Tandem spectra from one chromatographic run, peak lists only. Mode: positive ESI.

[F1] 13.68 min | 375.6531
{"peak_list": {"157.0779": 8,"159.0574": 3,"195.0100": 4,"197.0054": 8,"199.0559": 4,"207.1825": 4,"209.1063": 10,"211.0859": 10,"221.1724": 7,"223.1375": 23,"224.0979": 3,"235.0986": 11,"239.0841": 3,"249.1327": 100,"250.1732": 36,"251.1478": 75,"252.0953": 13,"263.1203": 8,"277.1026": 15,"278.1586": 7,"291.1398": 8,"292.2011": 7,"305.1973": 6,"306.2364": 3,"317.3308": 4,"319.1707": 4,"348.2545": 5,"360.2002": 3}}

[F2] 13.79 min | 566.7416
{"peak_list": {"311.2007": 3,"312.3405": 6,"313.2794": 11,"327.1772": 17,"356.8888": 4,"357.1198": 3,"357.2986": 3,"387.1934": 6,"434.2940": 3,"435.2206": 8,"439.2887": 5,"449.2618": 5,"463.3041": 5,"487.6880": 3,"491.3273": 3,"493.2378": 5,"507.2856": 5,"519.2473": 3,"520.1666": 4,"521.2859": 6,"525.2281": 3,"529.2830": 3,"547.4780": 11,"548.4689": 26,"549.2615": 9,"550.6265": 4,"551.3633": 100,"564.5096": 5}}

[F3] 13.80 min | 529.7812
{"peak_list": {"216.9905": 13,"254.3030": 12,"288.1288": 11,"305.1537": 19,"325.1476": 11,"332.2406": 12,"347.1469": 15,"360.1370": 34,"362.2899": 17,"389.3657": 12,"404.0531": 15,"451.6785": 19,"453.2408": 15,"454.3028": 13,"473.3644": 18,"480.3618": 15,"483.0282": 21,"485.2697": 49,"487.2841": 11,"509.4240": 11,"510.3572": 100,"510.8740": 13,"511.2690": 23,"513.3558": 18,"514.2407": 13,"518.8303": 20,"525.2370": 11,"527.3160": 33}}

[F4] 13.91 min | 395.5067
{"peak_list": {"201.1229": 5,"213.1687": 5,"215.1744": 4,"227.1482": 6,"237.2080": 5,"241.1191": 8,"251.1617": 34,"252.1543": 5,"253.1337": 11,"265.1539": 6,"269.1906": 42,"270.1767": 9,"271.1804": 13,"279.1609": 5,"283.1890": 7,"293.1911": 38,"294.2016": 9,"297.2437": 6,"307.2179": 26,"308.2332": 6,"311.1822": 95,"312.1915": 24,"325.2015": 15,"326.1973": 4,"335.2206": 8,"337.2994": 6,"377.2610": 100,"378.2714": 25}}

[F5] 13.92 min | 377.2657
{"peak_list": {"142.0939": 13,"155.0882": 10,"157.1109": 54,"159.0905": 84,"160.0798": 9,"169.0783": 10,"171.0963": 100,"183.1039": 11,"185.0888": 13,"197.1072": 35,"199.1317": 11,"209.1382": 17,"211.0670": 18,"223.0762": 17,"225.1221": 14,"237.1414": 9,"249.0919": 38,"250.1421": 7,"251.1377": 42,"252.1888": 10,"253.1336": 38,"254.1491": 7,"265.1528": 7,"279.1484": 8,"291.1458": 8,"293.1830": 35,"294.2103": 7,"307.2471": 7}}

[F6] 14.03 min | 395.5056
{"peak_list": {"199.1606": 7,"211.0840": 5,"213.0866": 5,"225.1553": 5,"227.1178": 6,"229.1402": 5,"237.1130": 6,"239.2305": 5,"241.1569": 10,"251.1500": 29,"252.1656": 8,"253.1740": 8,"269.1524": 37,"270.1804": 10,"271.1634": 12,"283.1926": 8,"293.2105": 37,"294.2232": 8,"297.1927": 5,"307.2597": 14,"308.2047": 4,"311.1898": 96,"312.2262": 22,"325.2110": 15,"335.2274": 9,"337.2484": 7,"377.2986": 100,"378.2902": 26}}

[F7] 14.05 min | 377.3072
{"peak_list": {"142.1282": 12,"149.1670": 10,"157.1163": 53,"158.1217": 9,"159.0912": 74,"171.0789": 71,"172.0480": 12,"173.1404": 9,"183.1233": 27,"185.1472": 9,"195.1224": 11,"197.0230": 15,"199.1100": 19,"209.1219": 21,"211.1325": 20,"223.0999": 23,"237.1366": 17,"249.1766": 34,"250.1384": 12,"251.1564": 89,"252.1936": 13,"253.1836": 42,"279.2216": 12,"291.1632": 18,"293.1684": 100,"305.2017": 11,"307.2057": 18,"331.2418": 9}}

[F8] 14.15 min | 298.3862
{"peak_list": {"105.0513": 5,"123.1096": 5,"128.0217": 3,"133.1150": 11,"142.0719": 8,"143.0869": 10,"153.0126": 4,"157.0803": 100,"158.1042": 12,"158.9756": 6,"169.0390": 50,"170.1610": 5,"171.1187": 5,"173.0751": 3,"181.0206": 4,"183.0636": 46,"184.0180": 5,"195.0575": 17,"196.0655": 4,"197.1288": 8,"198.0423": 5,"209.1407": 6,"210.0711": 6,"223.0377": 21,"251.0118": 3,"261.1551": 3,"279.1670": 10,"280.1165": 4}}

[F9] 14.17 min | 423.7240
{"peak_list": {"167.2052": 3,"183.1141": 3,"197.1662": 6,"253.2045": 7,"254.1848": 3,"267.2457": 5,"269.1801": 17,"270.2672": 3,"279.1625": 6,"285.1744": 3,"295.3015": 5,"297.1969": 100,"298.2164": 16,"307.2273": 3,"309.2298": 75,"310.2599": 19,"311.2298": 78,"312.2183": 15,"313.2802": 4,"325.2238": 32,"326.2223": 6,"335.2374": 6,"339.2498": 4,"349.3509": 3,"382.1831": 9,"405.3032": 86,"406.3042": 31,"407.3176": 5}}

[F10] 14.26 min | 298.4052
{"peak_list": {"128.0531": 69,"157.1816": 35,"157.9275": 15,"169.0973": 80,"171.0529": 47,"173.1773": 15,"175.0216": 14,"180.8971": 37,"183.0042": 15,"186.1781": 20,"194.9583": 9,"196.1468": 100,"196.9950": 27,"198.1773": 13,"198.8968": 29,"210.1159": 23,"216.9281": 42,"223.2717": 19,"225.1466": 10,"226.1461": 12,"229.0219": 25,"251.0526": 15,"251.2422": 25,"256.1782": 31,"263.0529": 47,"268.2835": 36,"270.1917": 22,"279.1777": 24}}

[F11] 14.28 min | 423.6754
{"peak_list": {"183.0860": 10,"195.1122": 10,"269.1658": 12,"297.1873": 77,"298.1737": 22,"309.1797": 52,"309.2971": 10,"311.2322": 76,"312.2601": 10,"313.2946": 11,"325.2402": 30,"335.2504": 10,"363.2392": 10,"365.2020": 12,"377.2785": 37,"381.1421": 10,"382.1838": 48,"394.3733": 10,"399.8359": 13,"400.2521": 18,"400.8302": 27,"401.3096": 26,"401.8736": 18,"402.4427": 18,"404.3057": 14,"405.3125": 100,"406.2925": 22,"407.2529": 28}}

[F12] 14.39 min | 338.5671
{"peak_list": {"111.0709": 7,"121.1390": 6,"125.0465": 4,"135.1437": 12,"137.1606": 5,"139.1315": 3,"142.0974": 3,"149.1275": 11,"153.0942": 4,"163.1318": 9,"167.1333": 6,"177.1242": 4,"181.2288": 3,"184.1300": 5,"191.1414": 8,"193.1201": 3,"198.1317": 3,"219.1207": 5,"223.1516": 3,"226.2638": 6,"240.2397": 6,"254.1755": 7,"263.1894": 3,"282.2786": 6,"303.2883": 91,"304.2485": 24,"321.3057": 100,"322.2899": 14}}

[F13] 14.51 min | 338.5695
{"peak_list": {"107.1306": 4,"111.1158": 5,"121.1083": 5,"123.1449": 5,"125.1278": 4,"135.1381": 11,"137.1054": 8,"139.1349": 5,"149.1126": 8,"163.1228": 12,"177.1328": 6,"181.1347": 4,"191.1408": 9,"205.1420": 5,"207.1637": 5,"212.1607": 4,"219.1786": 5,"226.1544": 4,"233.1747": 5,"240.2324": 4,"247.2691": 4,"254.3129": 6,"268.2810": 4,"282.2328": 4,"303.2789": 84,"304.3309": 18,"321.2799": 100,"322.2910": 18}}

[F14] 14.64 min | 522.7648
{"peak_list": {"270.2993": 100,"271.3102": 19,"283.1629": 12,"297.1930": 10,"298.3704": 95,"299.3356": 32,"355.0762": 9,"407.2352": 9,"409.1089": 8,"433.2113": 8,"435.1592": 7,"449.8615": 7,"461.3097": 10,"462.2078": 7,"463.1970": 16,"465.2474": 15,"472.5532": 8,"475.2774": 7,"476.2415": 9,"477.4375": 16,"479.3051": 19,"480.3164": 7,"487.1389": 8,"491.3701": 8,"495.3797": 7,"503.5042": 8,"506.3203": 9,"521.2003": 14}}

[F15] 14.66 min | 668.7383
{"peak_list": {"283.2166": 15,"284.2314": 6,"311.2494": 16,"312.2980": 7,"333.2262": 6,"429.0461": 5,"449.2318": 6,"463.2086": 5,"557.3030": 4,"593.3671": 100,"594.4575": 44,"595.4481": 18,"596.4298": 5,"605.3485": 7,"621.3661": 9,"625.1903": 10,"626.3472": 6,"629.3439": 7,"631.3914": 22,"632.4758": 6,"633.7104": 4,"649.3431": 12,"650.5782": 73,"651.3632": 14,"651.6291": 35,"652.5559": 7,"663.3365": 6,"666.4584": 6}}

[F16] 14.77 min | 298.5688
{"peak_list": {"107.0218": 100,"256.7359": 11,"260.9324": 63,"270.8245": 4,"280.1474": 67,"282.3031": 71}}

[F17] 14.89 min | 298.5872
{"peak_list": {"135.9589": 48,"158.1154": 46,"199.7669": 16,"236.2407": 24,"238.2719": 89,"250.8920": 8,"254.3023": 22,"254.9284": 60,"263.1407": 47,"268.2286": 100,"270.2397": 43,"281.1155": 71,"283.2708": 13}}

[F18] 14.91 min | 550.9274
{"peak_list": {"264.2405": 2,"294.1729": 3,"296.3080": 6,"298.3434": 100,"299.3397": 24,"300.3253": 4,"343.1404": 6,"349.1121": 4,"377.3040": 2,"393.1483": 9,"395.0812": 3,"413.0968": 3,"419.2503": 3,"425.1156": 5,"446.1478": 2,"448.1965": 3,"462.2944": 4,"465.2591": 8,"489.3340": 5,"505.2071": 8,"505.3497": 2,"526.9905": 2,"531.4145": 6,"532.2231": 4,"533.1890": 7,"533.3901": 2,"534.1929": 2,"535.3336": 11}}

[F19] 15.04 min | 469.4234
{"peak_list": {"177.1185": 17,"189.1642": 10,"203.1414": 14,"217.0761": 11,"239.0914": 15,"240.1173": 19,"283.0944": 31,"313.1631": 13,"339.1437": 13,"355.0586": 19,"370.2667": 10,"391.1962": 12,"409.3273": 26,"410.3796": 24,"413.1936": 10,"422.2883": 36,"423.3205": 14,"425.2657": 16,"426.2066": 12,"427.3880": 12,"440.2928": 14,"449.3598": 11,"450.2069": 15,"451.3217": 100,"452.2515": 32,"453.2405": 16,"467.1562": 66,"467.3224": 17}}

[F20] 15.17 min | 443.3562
{"peak_list": {"247.0912": 36,"255.1345": 20,"261.0325": 100,"272.0840": 28,"274.0543": 24,"281.1506": 19,"283.1094": 35,"302.0219": 19,"311.2530": 38,"313.3288": 30,"341.1750": 31,"345.1177": 33,"382.1806": 41,"383.2910": 22,"385.0598": 19,"385.2487": 40,"386.3631": 35,"391.1971": 23,"395.2103": 23,"397.2570": 24,"399.2976": 74,"413.1786": 22,"423.2199": 45,"424.2005": 24,"425.2200": 62,"426.2322": 28,"427.2610": 35,"441.3963": 28}}

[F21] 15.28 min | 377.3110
{"peak_list": {"155.0428": 9,"157.1054": 11,"159.1045": 15,"183.1305": 15,"185.1183": 20,"195.0752": 14,"197.0782": 21,"199.1472": 12,"209.1347": 18,"211.1105": 16,"213.1265": 12,"215.1447": 9,"223.0864": 20,"227.1348": 12,"237.1175": 21,"249.0995": 34,"250.0977": 9,"251.1434": 100,"252.1142": 27,"253.1310": 47,"279.1434": 13,"283.2007": 15,"291.1681": 9,"293.1784": 100,"294.1736": 40,"297.2654": 17,"307.2513": 22,"335.3005": 13}}

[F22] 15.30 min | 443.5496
{"peak_list": {"135.0531": 25,"187.1171": 24,"228.1154": 24,"241.1871": 24,"247.0237": 34,"247.2095": 33,"261.0975": 96,"262.0994": 26,"271.0836": 31,"273.1149": 23,"299.0544": 64,"311.2522": 79,"341.9926": 36,"344.0216": 26,"363.3013": 24,"364.2719": 35,"383.1992": 58,"385.2826": 70,"396.0959": 22,"397.2575": 58,"399.0714": 50,"399.2657": 23,"407.2042": 49,"424.3670": 54,"425.2105": 100,"426.2010": 87,"427.2424": 58,"441.3026": 26}}

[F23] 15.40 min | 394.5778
{"peak_list": {"133.0958": 2,"134.1160": 100,"135.0846": 6,"252.1337": 3,"282.1499": 6,"283.2266": 2,"308.1828": 4,"322.2100": 27,"323.2185": 44,"324.2363": 8}}

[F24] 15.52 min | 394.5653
{"peak_list": {"134.0948": 100,"135.1053": 6,"211.1371": 4,"213.1001": 3,"251.1510": 2,"267.1512": 6,"268.1591": 29,"269.1195": 9,"282.1830": 4,"308.2783": 3,"309.1734": 3,"322.2324": 24,"323.2269": 40,"324.2139": 5,"335.2617": 4,"336.1958": 3,"375.2878": 3}}

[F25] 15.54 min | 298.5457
{"peak_list": {"113.1467": 94,"119.9283": 82,"125.0485": 7,"165.1465": 26,"213.0825": 28,"213.9594": 52,"240.0214": 27,"251.1302": 77,"252.9596": 63,"254.2134": 100,"254.7780": 27,"265.0219": 47,"268.2632": 46,"270.3345": 8,"282.2725": 44}}

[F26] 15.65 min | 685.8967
{"peak_list": {"287.1154": 30,"327.1467": 31,"387.1156": 41,"405.0533": 30,"431.9907": 31,"444.2715": 59,"489.2385": 31,"515.5419": 42,"523.0531": 39,"529.2722": 57,"557.2404": 58,"561.2736": 91,"597.1561": 30,"598.2736": 41,"604.3344": 35,"612.3342": 43,"615.4309": 43,"616.3080": 32,"617.4376": 31,"623.4092": 100,"624.3344": 30,"642.2753": 30,"647.5532": 45,"651.3973": 42,"657.1166": 52,"667.3347": 58,"669.2733": 79,"683.4599": 86}}

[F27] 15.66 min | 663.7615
{"peak_list": {"495.2714": 23,"496.2401": 15,"497.2972": 4,"551.2762": 77,"552.2581": 34,"553.2778": 8,"606.7584": 2,"607.2922": 100,"608.3269": 31,"609.4031": 3}}

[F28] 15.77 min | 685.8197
{"peak_list": {"288.9907": 11,"371.1766": 81,"372.1500": 15,"387.1926": 23,"426.5226": 21,"427.3150": 13,"429.2498": 100,"430.2388": 24,"434.2412": 12,"489.5004": 12,"515.2073": 18,"525.2786": 11,"529.3657": 16,"557.2181": 12,"597.2097": 15,"611.3252": 41,"615.1381": 12,"615.9923": 23,"616.4011": 15,"618.4247": 28,"619.3848": 26,"640.2484": 39,"643.2474": 11,"648.3897": 43,"666.5154": 15,"667.2281": 17,"668.3629": 12,"683.3029": 33}}

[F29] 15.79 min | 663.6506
{"peak_list": {"336.1363": 10,"337.1524": 2,"449.2766": 2,"481.2874": 3,"489.3052": 3,"495.2607": 25,"496.2920": 20,"497.1816": 3,"543.3430": 5,"544.3581": 2,"549.2625": 12,"550.2165": 4,"551.2732": 84,"552.2657": 37,"553.3645": 5,"607.3318": 100,"608.2994": 25,"661.4457": 5}}

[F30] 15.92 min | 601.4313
{"peak_list": {"189.1635": 3,"235.1425": 4,"317.0858": 3,"319.2558": 3,"337.1962": 3,"349.1512": 100,"350.1302": 14,"363.0851": 3,"375.1927": 4,"415.2165": 9,"427.2903": 4,"459.2950": 11,"471.2640": 3,"483.2855": 7,"517.3301": 3,"542.3098": 4,"545.3525": 9,"546.3573": 5,"581.3525": 3,"582.3401": 4,"583.3364": 9,"585.3705": 3,"595.3022": 3,"596.3359": 8,"597.0123": 9,"597.4276": 5,"599.2615": 62,"599.4939": 9}}

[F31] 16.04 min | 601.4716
{"peak_list": {"283.2452": 3,"339.4031": 3,"349.1319": 100,"350.1805": 17,"359.1154": 2,"371.0289": 3,"415.2083": 10,"418.1864": 3,"427.3343": 3,"433.2668": 6,"453.3038": 3,"459.2902": 19,"460.2424": 4,"461.2718": 3,"471.2785": 3,"483.2694": 3,"487.2441": 3,"488.3580": 4,"526.5220": 4,"545.4113": 3,"546.3932": 3,"554.2902": 3,"556.2728": 4,"559.5238": 4,"582.9755": 3,"583.2609": 17,"585.2521": 3,"599.3827": 49}}

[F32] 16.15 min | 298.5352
{"peak_list": {"111.0526": 37,"141.0195": 19,"207.0842": 36,"217.0221": 36,"236.9286": 55,"251.1157": 98,"252.7724": 25,"278.1470": 11,"279.3019": 22,"281.1470": 13,"282.2407": 100}}

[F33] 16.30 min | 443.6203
{"peak_list": {"141.1035": 15,"185.2280": 22,"187.9726": 15,"189.0146": 18,"213.1135": 15,"229.1361": 21,"239.1948": 20,"255.1262": 15,"261.0746": 68,"274.9446": 18,"309.1985": 18,"311.3135": 27,"315.0951": 14,"323.2226": 18,"338.2627": 17,"366.0868": 15,"371.1631": 25,"382.3213": 17,"384.2092": 44,"385.2364": 100,"386.2982": 26,"395.3654": 16,"397.2170": 58,"399.1928": 70,"424.2565": 33,"426.2915": 29,"427.2668": 76,"441.2737": 15}}

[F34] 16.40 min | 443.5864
{"peak_list": {"173.2191": 20,"199.1505": 22,"203.1156": 20,"226.9894": 20,"247.1114": 28,"256.1234": 18,"261.0555": 100,"267.2277": 23,"270.9067": 18,"284.3030": 19,"288.2724": 22,"305.2678": 28,"306.7580": 21,"308.8978": 18,"310.2404": 22,"311.2947": 57,"325.2341": 19,"327.9907": 40,"363.0845": 18,"376.8972": 18,"379.0044": 41,"383.2456": 28,"385.2919": 99,"397.3463": 24,"399.1318": 82,"411.1862": 30,"424.1294": 19,"426.2960": 29}}

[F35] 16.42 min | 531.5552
{"peak_list": {"251.0890": 13,"261.2406": 14,"297.3174": 12,"306.1548": 11,"347.2466": 12,"349.1326": 100,"359.1749": 18,"361.2449": 15,"387.2414": 11,"403.1932": 17,"411.3155": 21,"430.1817": 13,"431.2017": 22,"443.2675": 15,"445.2144": 14,"450.3068": 12,"460.1539": 12,"473.2878": 66,"474.1644": 12,"481.3041": 17,"484.3330": 16,"485.3399": 21,"488.2408": 12,"512.2823": 25,"513.3336": 24,"514.3092": 19,"515.3212": 67,"529.3511": 35}}

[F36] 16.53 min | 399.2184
{"peak_list": {"199.0726": 54,"217.0388": 16,"226.9980": 11,"258.0844": 14,"261.2221": 11,"296.3162": 29,"298.1469": 12,"299.0653": 100,"310.3628": 11,"311.2880": 64,"325.1780": 10,"327.3982": 21,"337.0228": 15,"338.2719": 15,"341.2216": 38,"352.3979": 18,"353.2484": 19,"356.2094": 12,"363.1942": 13,"369.7094": 15,"378.7407": 17,"379.1526": 21,"379.3118": 22,"380.2888": 31,"381.1785": 21,"381.3562": 19,"382.3086": 25,"397.2333": 33}}

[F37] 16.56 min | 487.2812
{"peak_list": {"155.0646": 15,"219.1861": 18,"249.2094": 16,"264.1223": 37,"264.9908": 22,"275.1204": 42,"287.1633": 22,"305.1137": 64,"306.1082": 17,"315.1475": 22,"331.2572": 19,"355.1579": 20,"361.2412": 17,"367.2141": 24,"369.3311": 17,"375.2640": 15,"408.2145": 15,"429.2961": 100,"430.3555": 31,"441.2183": 29,"442.2381": 20,"443.2096": 28,"467.3519": 45,"468.2229": 36,"469.1299": 28,"470.4411": 24,"471.3176": 48,"485.3660": 68}}

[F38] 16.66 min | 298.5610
{"peak_list": {"149.0204": 10,"198.8343": 69,"200.2091": 13,"214.2407": 59,"233.8656": 32,"242.0216": 18,"252.7666": 6,"254.0219": 100,"268.1144": 9,"270.3029": 25,"279.2093": 18,"279.9895": 8}}

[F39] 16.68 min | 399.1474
{"peak_list": {"143.0160": 8,"156.9714": 10,"164.1448": 13,"171.0841": 9,"184.1468": 9,"189.0220": 17,"198.9944": 58,"216.9861": 11,"224.1104": 12,"281.2079": 13,"283.2623": 16,"292.9316": 15,"296.2372": 23,"299.0935": 100,"299.9864": 8,"311.2506": 57,"327.2532": 10,"338.2288": 8,"339.2937": 10,"341.2037": 24,"357.1336": 19,"363.1482": 11,"376.7405": 8,"380.3235": 27,"381.2359": 22,"382.0872": 14,"383.1698": 19,"397.3251": 10}}

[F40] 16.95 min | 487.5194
{"peak_list": {"185.1114": 25,"199.1113": 22,"219.0266": 28,"229.0641": 19,"243.2323": 21,"261.0907": 18,"264.1269": 62,"301.0220": 24,"305.1331": 100,"306.1741": 33,"315.0505": 27,"342.9971": 32,"367.2103": 26,"381.2720": 29,"426.3096": 19,"428.4451": 26,"429.3041": 81,"430.3645": 27,"431.3328": 40,"441.1858": 38,"443.0912": 26,"443.2937": 20,"468.4049": 45,"469.2310": 57,"470.2437": 32,"471.2473": 81,"474.3970": 29,"485.3535": 79}}

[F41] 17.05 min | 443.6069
{"peak_list": {"127.9595": 16,"175.0245": 21,"185.2150": 18,"208.9596": 16,"213.0713": 22,"261.0613": 90,"271.1132": 32,"283.2412": 23,"306.7859": 20,"311.1684": 46,"315.0963": 20,"327.1970": 18,"357.0875": 18,"360.1997": 18,"365.1519": 22,"368.2502": 21,"383.1774": 32,"384.2975": 25,"385.1965": 69,"396.3440": 18,"397.1841": 52,"398.2036": 30,"399.1916": 100,"415.1573": 19,"425.3249": 28,"426.3087": 21,"427.2651": 28,"441.2617": 19}}

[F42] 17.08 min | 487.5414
{"peak_list": {"177.0971": 13,"205.0723": 17,"264.1017": 31,"265.1647": 15,"301.1878": 18,"305.1043": 100,"315.1124": 51,"316.0323": 14,"319.1325": 15,"345.2527": 18,"367.2893": 25,"391.2234": 18,"411.9719": 14,"426.2508": 16,"427.1335": 20,"429.2624": 90,"430.3075": 19,"439.4019": 21,"441.2268": 44,"442.1530": 22,"443.1747": 16,"445.2140": 18,"451.0635": 15,"468.2996": 50,"469.3014": 53,"470.2947": 44,"471.2182": 61,"485.2673": 71}}

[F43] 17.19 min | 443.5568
{"peak_list": {"247.0159": 24,"261.1057": 79,"271.0777": 17,"275.0065": 19,"275.9587": 15,"283.2368": 24,"309.2462": 15,"311.2575": 26,"316.1990": 17,"323.2646": 27,"327.2718": 17,"330.0928": 19,"345.1293": 16,"371.1874": 14,"375.0662": 14,"382.2029": 25,"385.2193": 99,"386.2982": 16,"387.2335": 35,"393.4566": 16,"397.3036": 50,"399.2129": 100,"402.9608": 15,"424.5150": 21,"425.4162": 24,"426.0576": 15,"426.3159": 22,"427.2624": 43}}

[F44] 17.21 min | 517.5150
{"peak_list": {"163.0830": 23,"242.9384": 20,"245.1468": 20,"257.2314": 31,"264.1699": 35,"266.0796": 19,"289.0785": 20,"315.0945": 18,"317.0870": 18,"343.0540": 18,"349.1404": 55,"359.1564": 33,"389.1964": 20,"411.2985": 20,"455.2876": 23,"459.2860": 100,"460.2717": 41,"461.2682": 42,"471.3203": 36,"472.3857": 35,"473.2512": 87,"475.2075": 18,"484.4832": 22,"499.2306": 29,"500.0470": 40,"501.2456": 52,"506.3031": 23,"515.2952": 54}}

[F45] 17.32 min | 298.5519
{"peak_list": {"171.1470": 25,"205.0217": 37,"233.9906": 58,"250.9910": 70,"251.3076": 80,"279.8979": 100}}

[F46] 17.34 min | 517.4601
{"peak_list": {"274.9617": 9,"280.1390": 9,"306.1301": 13,"317.1757": 9,"349.1645": 21,"350.0536": 11,"359.2090": 17,"415.2932": 10,"431.0794": 12,"434.3030": 9,"435.3947": 9,"443.2448": 10,"445.1047": 10,"457.2422": 13,"457.3989": 16,"458.3876": 11,"459.2990": 58,"462.9842": 9,"469.2943": 20,"471.2808": 17,"473.2969": 39,"498.4299": 22,"499.3311": 26,"500.0447": 14,"500.3677": 9,"501.2445": 12,"502.2324": 10,"515.3944": 100}}

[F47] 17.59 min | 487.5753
{"peak_list": {"175.1408": 17,"177.0421": 28,"179.0188": 25,"189.1054": 25,"203.1440": 56,"204.0240": 20,"217.1677": 29,"245.2041": 17,"264.1288": 34,"293.0854": 24,"305.0946": 100,"315.1680": 25,"331.0000": 15,"367.2831": 26,"407.1553": 14,"426.3538": 18,"429.3390": 62,"430.3190": 14,"441.2971": 56,"442.5426": 17,"444.3037": 25,"445.2237": 15,"468.3435": 35,"469.2503": 69,"470.2582": 23,"471.0695": 59,"481.3050": 15,"485.3813": 17}}

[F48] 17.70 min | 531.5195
{"peak_list": {"241.1570": 28,"279.1156": 28,"297.2731": 28,"321.1544": 30,"347.1523": 28,"349.1423": 85,"359.2254": 40,"399.2418": 43,"411.3943": 37,"418.4630": 24,"451.7773": 38,"471.3788": 33,"473.3366": 100,"485.1335": 44,"487.1986": 32,"497.2424": 25,"501.3288": 54,"506.6719": 28,"509.3445": 30,"510.4691": 46,"513.3883": 92,"514.8710": 48,"515.1535": 33,"515.3118": 39,"516.4808": 24,"527.9912": 30,"529.2628": 32,"529.5110": 45}}

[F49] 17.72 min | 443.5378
{"peak_list": {"191.1021": 23,"196.9959": 23,"207.0947": 24,"229.1780": 32,"261.0182": 100,"279.0071": 23,"288.0995": 22,"306.7937": 46,"309.2324": 22,"311.3010": 52,"323.1782": 20,"332.1367": 21,"336.0844": 20,"337.0845": 27,"385.2446": 51,"397.2909": 34,"398.2158": 29,"398.7347": 27,"398.9725": 32,"399.2161": 40,"400.2912": 48,"401.0179": 24,"406.1462": 26,"407.0999": 38,"419.9627": 29,"423.1220": 21,"424.2841": 45,"425.2881": 48}}

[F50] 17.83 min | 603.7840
{"peak_list": {"185.2093": 24,"195.0251": 50,"265.1207": 25,"268.1714": 27,"310.0370": 32,"323.1611": 68,"324.2224": 32,"339.1645": 38,"344.0657": 43,"385.2405": 26,"423.7093": 28,"502.1876": 33,"515.1782": 28,"522.3778": 41,"540.8967": 30,"553.4863": 31,"562.0098": 25,"562.4706": 47,"563.2603": 42,"577.4067": 37,"583.9836": 39,"584.3486": 48,"585.2662": 100,"587.3659": 31,"588.8983": 40,"593.7540": 58,"594.0908": 36,"596.8030": 44}}

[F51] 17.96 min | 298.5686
{"peak_list": {"110.9816": 17,"129.0470": 28,"139.9622": 26,"142.1153": 55,"150.0838": 60,"165.2091": 60,"167.1779": 37,"177.9788": 65,"186.9283": 16,"193.9904": 26,"199.1040": 73,"202.1461": 14,"212.9594": 22,"231.7404": 24,"238.1779": 22,"239.1154": 15,"243.0218": 42,"251.1469": 31,"253.1158": 25,"256.1450": 16,"268.1783": 59,"273.8338": 15,"279.7721": 32,"280.1192": 100,"288.1782": 42,"296.8342": 23}}

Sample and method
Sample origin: Fungi
Mass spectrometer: amaZon X
Preparation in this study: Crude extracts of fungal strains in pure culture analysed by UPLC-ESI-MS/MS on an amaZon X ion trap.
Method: UPLC-ESI-MS/MS, amaZon X
Setting: root endosphere isolate
Material: crude extract of pure fungal culture
Project: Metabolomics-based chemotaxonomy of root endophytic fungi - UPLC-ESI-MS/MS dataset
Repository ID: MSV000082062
